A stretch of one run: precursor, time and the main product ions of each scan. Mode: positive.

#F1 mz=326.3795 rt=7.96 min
326.3793	100
186.2210	15

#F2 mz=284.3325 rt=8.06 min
284.3312	100
201.0550	22
135.0424	8
143.0487	3

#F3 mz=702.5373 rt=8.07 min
184.0732	100
133.0851	94
177.1120	48
503.3068	37
89.0610	30
702.5353	25
504.3135	11
221.1416	10
134.0878	9
517.3879	8

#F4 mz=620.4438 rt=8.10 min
540.0060	100
620.4434	67
477.9894	39
558.0165	31
455.9875	18
475.9932	18
393.9721	16
413.9767	15
415.9735	14
541.0072	11

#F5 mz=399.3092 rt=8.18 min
399.3087	100
337.2078	15
319.1971	3
338.2146	2
339.2184	2
355.2202	2

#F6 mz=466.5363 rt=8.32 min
466.5352	100
85.0302	11
409.3361	7

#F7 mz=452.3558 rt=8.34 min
452.3528	100
352.2996	28
353.3060	5
404.3160	2

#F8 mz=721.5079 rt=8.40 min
721.5070	100
577.5188	32
578.5208	18
184.0719	14
239.2380	4
579.5259	3
308.2899	3
265.2539	2
133.0860	2
719.4764	1

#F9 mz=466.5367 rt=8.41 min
466.5348	100
85.0280	4

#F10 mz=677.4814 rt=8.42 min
677.4813	100
184.0739	33
185.0775	3
133.0868	2
460.2791	1

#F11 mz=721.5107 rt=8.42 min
721.5085	100
577.5194	50
578.5207	32
184.0734	31
265.2564	5
308.2967	5
239.2382	4
579.5175	3
339.2881	3
133.0855	2

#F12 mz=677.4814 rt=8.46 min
184.0737	100
677.4827	22
185.0775	10
495.4027	6
535.3923	4
496.4052	3
353.2668	2
536.4084	2
341.3036	2
184.0202	1

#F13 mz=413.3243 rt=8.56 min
413.3246	100
337.2042	11
339.2261	3
319.1927	3
135.0452	2

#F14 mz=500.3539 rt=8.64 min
500.3531	100
352.2985	14
497.5731	5

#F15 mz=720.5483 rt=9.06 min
184.0737	100
577.5209	63
578.5244	23
720.5544	9
185.0768	8
308.2945	5
239.2366	5
579.5256	4
339.2921	3
265.2541	3

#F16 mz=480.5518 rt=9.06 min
480.5514	100
365.1072	5
184.0802	5
380.3347	5

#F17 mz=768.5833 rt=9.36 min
184.0736	100
629.5497	21
630.5515	10
768.5885	8
185.0754	5
627.5338	5
341.3050	3
625.5162	3
628.5372	2
164.0071	2

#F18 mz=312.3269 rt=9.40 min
312.3277	100
88.0758	16

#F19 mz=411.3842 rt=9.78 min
109.1018	100
125.0004	11
110.1041	7
67.0544	6
163.0162	5
86.0984	4
184.0758	3
191.0014	3
140.9843	3
181.0201	3

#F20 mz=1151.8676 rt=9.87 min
184.0735	100
782.5687	64
760.5870	49
783.5708	31
761.5889	25
723.4899	12
784.5722	8
599.5007	8
146.9812	8
185.0773	6

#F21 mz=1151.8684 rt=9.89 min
184.0739	100
782.5678	56
760.5850	41
783.5715	27
723.4949	18
761.5878	18
146.9819	10
784.5718	8
599.5034	8
724.4965	7

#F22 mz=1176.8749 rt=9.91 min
184.0731	100
782.5670	55
760.5854	36
783.5756	20
832.5842	20
761.5905	17
810.6001	13
723.4949	11
833.5814	11
773.5106	6

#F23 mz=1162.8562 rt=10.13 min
782.5674	100
783.5713	44
184.0729	22
723.4960	19
724.4995	11
784.5708	11
760.5859	10
599.4949	10
146.9824	8
577.5228	5

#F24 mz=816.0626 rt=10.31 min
184.0735	100
816.0634	20
185.0767	18
812.6115	7
186.0776	6
813.6120	4
814.5547	2
86.0960	1
124.9981	1
504.3491	1

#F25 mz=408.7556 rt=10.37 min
189.0048	100
163.0174	92
125.0006	58
184.0757	45
131.0002	35
157.0131	35
181.0253	35

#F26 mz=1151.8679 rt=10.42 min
184.0731	100
782.5674	78
760.5845	59
783.5737	34
761.5867	26
723.4950	19
146.9822	13
784.5750	11
599.5010	11
762.5941	7

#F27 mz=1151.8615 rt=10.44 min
184.0739	100
782.5678	68
760.5841	53
783.5723	28
761.5904	19
723.4946	18
784.5701	8
599.5021	7
724.4991	7
146.9823	6

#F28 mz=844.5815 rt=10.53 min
844.5804	100
184.0721	25
782.5708	6
563.3777	5
783.5728	5
621.4191	5
505.3326	4
842.5872	4
146.9820	4
447.2983	4

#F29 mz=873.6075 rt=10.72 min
873.6021	100
575.5016	24
184.0741	9
447.2913	6
284.0016	4
576.5065	4
577.5234	3
389.2564	3
679.4608	3
563.3727	3

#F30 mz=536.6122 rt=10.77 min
536.6131	100
282.2789	12
534.5978	6
365.1054	4
270.3184	4
426.7936	4
381.7997	3
336.7937	3
299.3044	2

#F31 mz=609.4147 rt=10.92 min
609.4099	100
606.4799	6
313.2728	5
280.2683	5
447.2961	4
505.3434	4
310.3192	4

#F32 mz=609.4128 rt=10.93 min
609.4108	100
505.3313	6
607.4901	5
389.2523	5
337.2785	4
351.2273	4
447.2905	3
313.2724	3

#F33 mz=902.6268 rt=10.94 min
902.6221	100
601.5247	6
602.5142	5
505.3404	4
305.9777	3
679.4564	3
603.5366	3
117.0890	3
175.1320	3
621.4205	3

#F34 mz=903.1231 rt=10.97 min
903.1235	100
601.5212	7
621.4199	4
563.3719	4
326.0640	4
679.4643	4
505.3347	3
305.9753	3
901.5972	3
389.2509	3

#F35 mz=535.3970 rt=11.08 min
365.1078	100
535.3941	50
203.0542	33
282.2770	25
426.7980	23
243.1605	19
366.1073	16
270.3139	14

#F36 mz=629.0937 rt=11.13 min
629.0956	100
409.2626	6
319.2262	4
505.3337	3
563.3714	3
293.2131	2

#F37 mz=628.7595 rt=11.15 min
628.7592	100
319.2225	5
409.2704	3
389.2537	3
563.3701	3
447.2935	3
381.2969	3
505.3377	3
313.2014	3
365.1121	3

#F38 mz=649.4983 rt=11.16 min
649.5003	100
647.4860	97
293.2092	12
559.4329	12
295.2268	8
365.1071	7
355.2862	6
321.2381	6
264.2685	5
421.2901	5

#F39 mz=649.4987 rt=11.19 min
647.4870	100
649.5007	91
264.2692	19
293.2086	10
559.4321	9
628.7681	9
355.2869	7
646.4749	6
447.2999	6
327.2501	5

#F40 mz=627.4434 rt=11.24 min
624.0322	100
409.3289	86
439.3829	84
183.1771	33
257.2115	31
427.3393	29
227.1671	28
410.3369	28
440.3875	24
389.2561	20

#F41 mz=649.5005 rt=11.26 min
649.5007	100
647.4863	28
264.2675	17
449.3233	13
439.3745	7
427.3399	7
450.3298	6
461.3585	5
183.1739	5
265.1787	4

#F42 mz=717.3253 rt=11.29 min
549.4131	100
550.4163	36
715.5107	14
551.4180	9
573.4914	5
439.3774	4
271.1900	4
299.2243	4
383.3144	3
627.4556	3

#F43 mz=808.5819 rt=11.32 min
184.0739	100
808.5796	74
146.9821	60
625.5186	44
749.5107	41
626.5223	19
750.5145	17
603.5404	17
604.5233	11
575.4249	11

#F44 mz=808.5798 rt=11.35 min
184.0741	100
808.5831	69
146.9822	67
749.5115	57
625.5149	44
603.5317	42
626.5172	25
750.5099	25
751.5163	10
604.5400	9

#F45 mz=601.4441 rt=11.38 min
601.4451	100
535.4329	12
491.4207	10
299.2212	10
560.5093	6
407.3145	5
429.3013	5
514.3995	4
321.1871	4
561.5066	4

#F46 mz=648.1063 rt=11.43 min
648.1061	100
264.2692	68
282.2782	14
265.2713	9
252.2684	8
632.6318	7
449.3221	6
257.2147	5
447.2946	5
496.3307	4

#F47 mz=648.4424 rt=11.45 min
648.4406	100
264.2689	72
282.2792	13
265.2724	12
449.3260	7
257.2098	7
632.6385	7
252.2677	7
439.3780	5
447.2992	4

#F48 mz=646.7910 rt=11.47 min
264.2683	100
282.2812	19
265.2744	11
265.1767	10
632.6413	10
257.2086	7
621.4192	7
449.3256	6
371.2365	5
563.3672	5

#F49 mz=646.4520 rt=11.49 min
264.2699	100
447.3059	21
282.2817	20
252.2716	15
209.1168	14
265.2720	12
632.6241	12
587.4647	8
380.2458	6
438.2875	6

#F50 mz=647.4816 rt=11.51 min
264.2689	100
647.4858	58
282.2796	25
447.3022	12
632.6393	11
587.4698	11
252.2708	11
209.1153	10
265.2708	10
467.4059	9

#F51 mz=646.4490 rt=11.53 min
264.2695	100
467.4088	74
257.2129	38
421.2927	36
282.2792	27
285.2424	26
489.3937	25
183.1001	24
449.3211	24
468.4175	15

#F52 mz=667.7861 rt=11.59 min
667.7877	100
365.1074	8
351.2211	5
496.3326	5
622.0342	5
563.3806	5

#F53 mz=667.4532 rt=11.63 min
667.4521	100
438.2869	3
409.2650	3
447.2911	3
365.1026	3
351.2254	2
438.7964	2
467.3120	2
651.4400	2
380.2533	2

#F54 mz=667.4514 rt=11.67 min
667.4517	100
409.7671	3
117.0909	3
447.2986	3
467.3116	3
389.2494	3
563.3831	2
621.4142	2
371.2390	2
438.2903	2

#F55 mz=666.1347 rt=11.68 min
380.2431	100
438.2921	100
447.2852	75
621.4182	71
505.3339	67
663.5131	60
389.2498	55
409.7720	52
409.2674	51
496.3321	47

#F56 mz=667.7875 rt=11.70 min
667.7870	100
438.2855	3
409.2693	3
467.3092	3
563.3746	3
505.3290	2
447.2914	2
157.1012	2
380.2462	2
186.1245	2

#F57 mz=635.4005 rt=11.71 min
577.4443	100
578.4526	34
80.9478	27
633.4559	7
579.4443	7
82.9455	6
577.3389	5

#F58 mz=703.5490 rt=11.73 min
701.5330	100
703.5468	63
577.4427	24
578.4464	10
613.4810	9
319.2244	8
421.2907	5
293.2067	5
700.5199	5
383.3074	4

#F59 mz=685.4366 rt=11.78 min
685.4360	100
609.3972	1

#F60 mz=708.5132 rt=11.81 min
607.3915	100
551.3286	92
663.4550	85
495.2676	67
664.4576	42
608.3957	40
552.3333	38
496.2695	23
439.2057	11
665.4562	10

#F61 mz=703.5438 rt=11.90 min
703.5479	100
701.5341	98
319.2262	12
321.2468	9
701.8142	8
613.4926	6
293.2103	6
615.5013	5
614.4773	4
365.1060	4

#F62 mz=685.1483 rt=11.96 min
615.5008	100
496.3214	40
679.4666	36
380.2457	35
438.2865	34
447.2934	30
621.4197	29
563.3749	28
409.2652	27
389.2510	26

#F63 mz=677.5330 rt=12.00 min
677.5317	100
675.5174	79
293.2075	10
421.2966	7
183.0987	7
183.1739	5
265.1715	5
438.2889	5
477.3490	5
135.0043	4

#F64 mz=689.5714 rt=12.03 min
687.1345	100
686.8007	77
687.4683	62
687.8026	29
689.5679	19
686.4431	3
467.4078	2
687.2486	2
439.3725	2
687.9246	1

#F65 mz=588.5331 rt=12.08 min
588.5333	100
587.5410	3

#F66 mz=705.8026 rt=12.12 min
705.8006	100
703.5480	88
641.5118	51
642.5256	18
447.3084	12
702.5369	10
321.2435	9
539.3346	7
687.4733	7
283.2602	6

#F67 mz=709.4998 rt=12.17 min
706.4789	100
706.1439	96
641.5107	70
706.8151	53
705.7947	36
707.1476	32
642.5132	31
706.5607	19
707.4845	12
640.5652	7

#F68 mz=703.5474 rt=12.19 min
703.5457	100
701.5289	18
615.5031	8
321.2403	7
447.3021	7
690.1337	6
383.3124	6
365.1056	5
417.2542	4
690.4652	4

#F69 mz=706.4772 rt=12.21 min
706.4797	100
703.5485	29
704.5511	23
641.5083	10
380.2496	5
383.3145	5
321.2410	4
409.2659	4
505.3372	3
447.3126	3

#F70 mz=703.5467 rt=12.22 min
703.5463	100
701.5327	20
383.3174	19
321.2424	9
467.3116	9
351.2256	9
380.2510	8
411.3453	8
323.2590	8
438.2899	8

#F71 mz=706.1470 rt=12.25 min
706.1470	100
703.5483	42
704.5532	20
641.5104	6
321.2358	4
467.3073	4
383.3175	3
615.4984	3
409.2719	3
380.2488	3

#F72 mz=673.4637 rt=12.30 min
605.4764	100
606.4774	35
405.2992	10
383.3183	9
607.4754	9
439.3762	8
603.4916	4
183.1734	4
461.3622	4
605.3871	3

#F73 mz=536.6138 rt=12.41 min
536.6141	100
270.3180	4
534.5900	3
282.2787	2

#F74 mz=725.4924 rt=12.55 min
725.4924	100
657.5054	32
658.5074	20
685.4389	14
438.2823	6
659.5159	6
467.3075	5

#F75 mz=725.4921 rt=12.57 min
725.4948	100
657.5090	50
658.5076	13
591.4960	9
685.4369	7
438.7830	5
409.7747	4
438.2971	4
371.2369	4
389.2570	4

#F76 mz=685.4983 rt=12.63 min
617.5125	100
618.5137	51
683.5196	18
619.5156	7
619.4894	6
683.4352	5
617.3973	4
90.9766	4

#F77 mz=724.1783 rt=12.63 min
657.5057	100
685.4306	47
679.4656	42
186.1263	40
409.7669	39
438.2809	33
409.2642	29
351.2212	28
658.5066	26
721.5892	26

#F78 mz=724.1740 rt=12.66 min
657.4964	100
685.4274	65
554.3737	59
720.5969	57
467.3071	56
621.4129	54
389.2475	52
679.4646	51
505.3379	50
447.2872	46

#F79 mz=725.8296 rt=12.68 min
725.8286	100
467.3115	4
496.3229	3
447.2963	3
438.2908	2
438.7929	2
496.8317	2
409.2686	2
380.2489	2
525.8476	2

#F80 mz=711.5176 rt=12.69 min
643.5289	100
644.5323	57
709.5425	14
645.5389	10
643.3932	5
90.9763	4

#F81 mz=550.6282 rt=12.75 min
550.6293	100
549.6218	5

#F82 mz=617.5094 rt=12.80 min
617.5071	100
540.0025	59
477.9843	27
558.0172	16
476.0015	10
455.9818	10

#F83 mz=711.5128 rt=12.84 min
643.5250	100
644.5298	44
645.5287	11
339.2913	6
709.5463	4
90.9802	3

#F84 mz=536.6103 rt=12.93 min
536.6135	100
534.5983	6
282.2802	5
284.2963	5
256.2643	4
270.3187	3

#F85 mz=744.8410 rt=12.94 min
744.8425	100
467.3047	9
605.5562	9
606.5661	4

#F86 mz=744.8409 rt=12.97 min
744.8377	100
605.5624	9
554.3749	4
621.4062	4

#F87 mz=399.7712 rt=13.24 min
339.2210	100
357.2342	46
115.9621	31
133.9706	27
331.2170	22
163.0169	21
340.2273	16
321.2172	15
117.9592	11
247.9353	11

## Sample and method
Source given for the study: food metagenome
MS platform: maXis
Preparation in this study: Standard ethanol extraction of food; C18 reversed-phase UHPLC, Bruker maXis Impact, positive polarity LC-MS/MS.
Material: Cashew_nuts_roasted_without_salt
Extract: ethanol
Method: C18 RP-UHPLC, maXis Impact, positive LC-MS/MS
Dataset: GFOP - Food - Plate13 complex
Keywords: Global FoodOmics, GFOP, food, complex foods, metabolome, microbiome
